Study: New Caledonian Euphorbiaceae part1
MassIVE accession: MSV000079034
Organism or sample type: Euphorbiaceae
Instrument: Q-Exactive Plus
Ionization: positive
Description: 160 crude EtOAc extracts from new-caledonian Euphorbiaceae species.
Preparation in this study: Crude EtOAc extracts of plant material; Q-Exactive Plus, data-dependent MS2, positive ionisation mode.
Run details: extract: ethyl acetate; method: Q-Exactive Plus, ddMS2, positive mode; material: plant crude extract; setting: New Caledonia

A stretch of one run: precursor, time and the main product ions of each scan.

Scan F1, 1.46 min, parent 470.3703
strong (>30%): 227.1750 114.0914 470.3703 357.2856 244.2018 322.2485 340.2591 209.1648 453.3443
medium (5-30%): 131.1176 96.0811 452.3571 226.1908 228.1590 113.1074 339.2753 435.3297 358.2898 228.1786
weak (<5%): 115.0947 341.2632 454.3448 210.1481 115.0759

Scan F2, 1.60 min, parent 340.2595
strong (>30%): 209.1648 322.2487 340.2592 114.0915 227.1752 96.0811
medium (5-30%): 113.1075 226.1911 323.2540 69.0703 228.1587 210.1682
weak (<5%): 228.1794 115.0753 97.0651 208.1801

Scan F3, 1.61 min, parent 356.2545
strong (>30%): 114.0916
medium (5-30%): 208.1332 227.1753 85.0653 131.1179 113.0600 96.0812
weak (<5%): 244.2020 190.1226 207.1492 113.1077 112.0758 115.0950

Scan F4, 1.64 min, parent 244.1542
strong (>30%): 114.0915 85.0652 113.0599
medium (5-30%): 132.1019
weak (<5%): 115.0948 55.9349 86.0687

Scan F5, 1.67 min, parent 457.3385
strong (>30%): 114.0915 227.1752
medium (5-30%): 244.2019 228.1593 439.3275 340.2593 131.1180 63.9009 96.0811 357.2863 209.1649 327.2266 226.1912 440.3098
weak (<5%): 341.2409 113.1075 322.2488 115.0948 228.1792 309.2165 195.1490 339.2756 210.1482

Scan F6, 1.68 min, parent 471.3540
strong (>30%): 114.0915 228.1593 227.1753 358.2699 245.1858 471.3540 209.1648 341.2424 453.3434 322.2487
medium (5-30%): 340.2596 96.0811 132.1018 454.3304 226.1915 113.1075 359.2732
weak (<5%): 435.3321 342.2477 229.1630 246.1892 210.1484 323.2524 69.0704 115.0950 115.0756 210.1688

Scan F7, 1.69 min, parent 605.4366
strong (>30%): 605.4359
medium (5-30%): 63.9395
weak (<5%): 63.9361 428.6849 120.1198 100.9858

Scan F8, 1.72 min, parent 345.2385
strong (>30%): 114.0915 228.1592
medium (5-30%): 327.2275 132.1019 245.1858 227.1753 96.0811
weak (<5%): 137.0598 214.1436 101.0601 229.1619 115.0754

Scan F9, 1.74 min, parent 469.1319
strong (>30%): 317.0844 469.1307
medium (5-30%): 175.0367 114.0916 428.1034 229.0664

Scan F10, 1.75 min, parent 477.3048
strong (>30%): 459.2939 477.3043
medium (5-30%): 460.2973

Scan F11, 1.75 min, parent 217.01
strong (>30%): 157.0109
medium (5-30%): 61.0113 63.9937 139.0004
weak (<5%): 174.9847 63.9975 217.0139

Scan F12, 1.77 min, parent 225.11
strong (>30%): 165.0066 151.0751 165.0911
medium (5-30%): 137.0117 167.0700 146.9961 62.0190 183.0172 193.0857 162.0672 225.1118 166.0076 99.0444 155.0221 210.0877
weak (<5%): 168.0772 178.9559 165.0541 156.9750 72.9377 119.0015 61.0112 100.1127 93.0699 202.9239 203.9508

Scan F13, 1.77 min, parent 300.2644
strong (>30%): 170.1538 114.0914 187.1802
medium (5-30%): 283.2370 300.2640 102.0914 74.0969 227.1753 171.1570
weak (<5%): 123.1167 96.0811 62.0188 57.0704 277.2677 172.9578

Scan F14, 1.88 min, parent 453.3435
strong (>30%): 114.0915 209.1648 96.0812 453.3436 322.2487 228.1593
medium (5-30%): 226.1913 113.1076 227.1752 340.2590 69.0704 210.1682
weak (<5%): 435.3331 339.2755 208.1807 132.1020 115.0755 323.2546 115.0949 229.1626 321.2650 97.0650

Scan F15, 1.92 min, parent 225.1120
strong (>30%): 151.0752 165.0909 167.0701 85.0288 123.1169 168.0779 193.0856
medium (5-30%): 165.0065 162.0673 210.0884 225.1122 181.0855 192.0786 183.1018 150.0672 137.0117 135.0803 121.1011 182.0927 153.0541
weak (<5%): 95.0493 176.0826 133.0647 194.0933 105.0700 147.0799 195.1013 207.1370

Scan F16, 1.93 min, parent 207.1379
strong (>30%): 85.0288 123.1169 207.1376
medium (5-30%): 149.0960 109.1013 147.1167 121.1010 184.9693 189.1273 125.0597 119.0856 81.0702 107.0858 147.0800 151.0749 105.0703 123.0808
weak (<5%): 124.1202 95.0857 165.1273 145.1009 86.0321 161.1325 109.0650 93.0700

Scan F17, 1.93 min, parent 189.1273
strong (>30%): 189.1273 171.1167 156.0933
medium (5-30%): 147.1167 145.1010 159.1170 119.0858 174.1039 147.0805 84.0448 143.0856 131.0855 144.9469 161.1324 69.0340
weak (<5%): 79.0218 161.0959 133.1015 105.0699 129.0699 91.0544 128.0623 172.1193 107.0857 133.0650

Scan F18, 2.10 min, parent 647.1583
strong (>30%): 331.0998 63.9056
medium (5-30%): 338.0391 339.0464 647.1555 185.0421 501.1000
weak (<5%): 187.0575 375.0534 614.7306 238.2003 633.8055 123.8469 216.1979

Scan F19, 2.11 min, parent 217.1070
strong (>30%): 155.0702 111.0443 173.0808
medium (5-30%): 217.1069 83.0497 101.0601 55.0549 129.0548 89.0601 127.0755 157.0108 156.0736 87.0445
weak (<5%): 85.0653 89.0238 83.0861 199.0969 112.0476 113.0598 174.0843

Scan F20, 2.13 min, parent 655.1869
strong (>30%): 347.0760
medium (5-30%): 85.0289 71.0497 348.0793
weak (<5%): 64.0723 287.0544 315.0502 129.0547 332.0518 153.0543

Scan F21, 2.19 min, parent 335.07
strong (>30%): 319.0402
medium (5-30%): 320.0421 335.0656 318.0366
weak (<5%): 302.0374 291.0450 274.0425 290.0383

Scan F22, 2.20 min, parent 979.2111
strong (>30%): 355.0425 688.0098
medium (5-30%): 169.0471 501.1015 672.9951 687.0763 356.0461
weak (<5%): 644.9954 229.9397 85.0289 908.9917 307.7422 279.7993

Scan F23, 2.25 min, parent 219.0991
strong (>30%): 219.0993
medium (5-30%): 192.9619 134.9559
weak (<5%): 152.9662 150.9510 189.0903 159.0079 159.0808 131.0866

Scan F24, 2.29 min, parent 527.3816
strong (>30%): 114.0917 228.1597
medium (5-30%): 341.2435 245.1861 209.1648 227.1757 358.2705 340.2596
weak (<5%): 322.2501 96.0813 113.1079 132.1021 453.3438 169.1339 454.3293 226.1917 115.0756 115.0952 229.1633

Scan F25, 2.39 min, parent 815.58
strong (>30%): 815.5817
weak (<5%): 64.0971 724.6514

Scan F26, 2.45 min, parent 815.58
strong (>30%): 815.5804
weak (<5%): 504.9651 271.7909 151.0762 300.6858

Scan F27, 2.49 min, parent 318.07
strong (>30%): 318.0685 302.0417
medium (5-30%): 303.0451 285.0388 274.0467 153.0180 257.0441 286.0424
weak (<5%): 139.0388 229.0490 114.0914 165.0185 151.0389 275.0501 273.0387 261.0757 246.0526 258.0474 271.0601

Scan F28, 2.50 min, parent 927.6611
strong (>30%): 927.6615
weak (<5%): 64.4695

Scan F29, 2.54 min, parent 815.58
strong (>30%): 815.5806
weak (<5%): 427.5054 74.0860 551.7217 213.9147 168.0229

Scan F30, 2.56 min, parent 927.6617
strong (>30%): 927.6611

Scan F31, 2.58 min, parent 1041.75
strong (>30%): 1041.7477 1040.7452

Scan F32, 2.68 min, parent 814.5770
strong (>30%): 814.5755
medium (5-30%): 63.9866
weak (<5%): 466.9897 517.1561 69.1022 189.1126 89.8607 218.7478

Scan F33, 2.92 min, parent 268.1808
strong (>30%): 74.0967 195.0909
medium (5-30%): 268.1798 175.1223
weak (<5%): 196.0943 75.1001

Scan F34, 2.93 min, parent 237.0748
strong (>30%): 237.0746 222.0512
medium (5-30%): 213.9216 183.9110 176.0461 55.9348 204.0410 193.0485 207.0276 191.0328 201.9220 169.9325 178.0614 203.9373
weak (<5%): 219.9325 163.0385 209.0804 185.9270 221.0435 181.0849 231.9319 148.0512 177.0518 166.0622 223.0549 205.0447 90.9481 192.0396

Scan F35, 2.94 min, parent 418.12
strong (>30%): 207.0282 179.0333
medium (5-30%): 161.0592 208.0317 192.0775 180.0366 167.0698 133.0645 193.0838 191.0696 151.0384 163.0385 177.0542
weak (<5%): 178.0619 105.0700 180.0775 162.0625 193.0494 209.0452 131.0486 160.0514 149.0598 132.0571 181.0841 107.0494 190.0252 114.0914

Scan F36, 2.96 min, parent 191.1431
strong (>30%): 191.1429 109.1014 107.0858 173.1324 121.1013 131.0855 135.0805 133.1012 71.0497
medium (5-30%): 147.1166 123.0804 149.1325 105.0702 145.1011 109.0651 85.0652 149.0962 93.0704 67.0549 97.0651 95.0858 95.0495 121.0650 119.0857 81.0704 158.1090 64.0354 69.0704

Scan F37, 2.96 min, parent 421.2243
strong (>30%): 421.2242
medium (5-30%): 362.2411 114.0919
weak (<5%): 363.2496 351.4314 210.0370 318.7329 66.9101 71.0738 69.8833

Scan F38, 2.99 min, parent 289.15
strong (>30%): 195.0915
medium (5-30%): 289.1523 196.0949 94.0654
weak (<5%): 92.0495

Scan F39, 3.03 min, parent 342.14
strong (>30%): 137.0595 291.1010 271.0951 270.0883
medium (5-30%): 187.0749 292.1055 263.1063 239.0701 189.0913 211.0753 175.0750 276.0783 264.1103 138.0630 283.0957 308.1027 114.0916 240.0755 231.0800 277.0833 248.0819 279.1017 256.0727 157.0648 296.1038 217.0866 309.1063
weak (<5%): 323.1268

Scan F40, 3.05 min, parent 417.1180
strong (>30%): 207.0284 179.0337 63.9560
medium (5-30%): 161.0596 192.0778 114.0914 63.9523 167.0702
weak (<5%): 177.0542 263.0548 191.0710 254.0990

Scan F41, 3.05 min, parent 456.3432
strong (>30%): 114.0914 228.1589
medium (5-30%): 245.1853 227.1750 341.2419 358.2694
weak (<5%): 132.1019 340.2594 209.1644 96.0812 115.0947 69.0703

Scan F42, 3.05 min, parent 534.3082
strong (>30%): 534.3083
medium (5-30%): 475.3245 347.0759
weak (<5%): 114.0916 476.3311 80.9101 471.9894 422.2346 280.0577 294.1700 251.2986 324.2610 369.7539 443.0290

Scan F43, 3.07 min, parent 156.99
strong (>30%): 115.9640 125.0024 106.9920 74.9380
medium (5-30%): 133.9743 97.0078 126.9552 92.9483 53.9397 78.9973 110.0714 133.9499 72.9376 144.9656 113.9637 114.9656
weak (<5%): 151.9606 90.9478 88.9525 73.9380 112.9760 105.9552

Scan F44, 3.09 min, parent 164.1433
strong (>30%): 164.1429 113.9637
medium (5-30%): 131.9740 72.9376 90.9480 55.9350
weak (<5%): 84.9598 135.9446 107.0854 121.1007 105.9346 140.9718 118.9426 100.0244 137.0958 135.1038 93.0702 119.0846 107.9502 120.1021 123.9541 136.9525 89.9400

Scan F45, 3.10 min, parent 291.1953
strong (>30%): 135.0803 291.1948 107.0494 81.0703 149.0962 95.0858 93.0701 119.0857 55.0548 131.0855 105.0698 145.1010 83.0493 107.0857 91.0545 67.0546 57.0339 121.0648 133.1007 121.1011 273.1844 79.0548 161.0956
medium (5-30%): 69.0703 147.0803 123.0805 83.0859 109.1012

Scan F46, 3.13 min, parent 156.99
strong (>30%): 115.9641 125.0024 106.9920 74.9380
medium (5-30%): 97.0078 133.9744 126.9553 92.9482 78.9974 53.9397 72.9376 113.9636 110.0716
weak (<5%): 133.9502 114.9667 144.9655 151.9600 73.9379 70.9422 88.9525

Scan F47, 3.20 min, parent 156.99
strong (>30%): 115.9641 125.0024 106.9921 74.9380
medium (5-30%): 133.9745 97.0078 126.9553 78.9973 92.9482 53.9397 110.0714 72.9375 133.9497
weak (<5%): 114.9668 113.9638 144.9657 151.9605 88.9526 73.9379 116.9719 105.9552

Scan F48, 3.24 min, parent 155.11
strong (>30%): 113.9637 72.9375
medium (5-30%): 131.9740 90.9479 95.0857
weak (<5%): 137.0595 109.1012 67.0547 71.0860 119.0492 85.0287 109.0649 81.0702

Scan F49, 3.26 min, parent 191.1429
strong (>30%): 191.1424 109.1012 173.1321 107.0856 121.1011 131.0854 133.1008 71.0496 147.1166 105.0699
medium (5-30%): 135.0801 149.1320 85.0650 145.1010 123.0803 105.9629 149.0957 67.0546 93.0701 185.9277 163.0274 97.0648 61.0111 95.0857 158.1087 109.0647 91.0541 119.0854

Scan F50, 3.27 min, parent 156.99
strong (>30%): 115.9641 125.0024 106.9921
medium (5-30%): 74.9380 133.9744 97.0078 126.9553 92.9483 78.9974 53.9397 110.0714 133.9500 72.9375 114.9652 113.9635
weak (<5%): 144.9659 88.9525 151.9603 116.9717 105.9551 90.9479 73.9380

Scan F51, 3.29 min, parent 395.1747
strong (>30%): 98.0966 311.1165
medium (5-30%): 182.1536
weak (<5%): 312.1192 395.1742 96.0811 99.0999
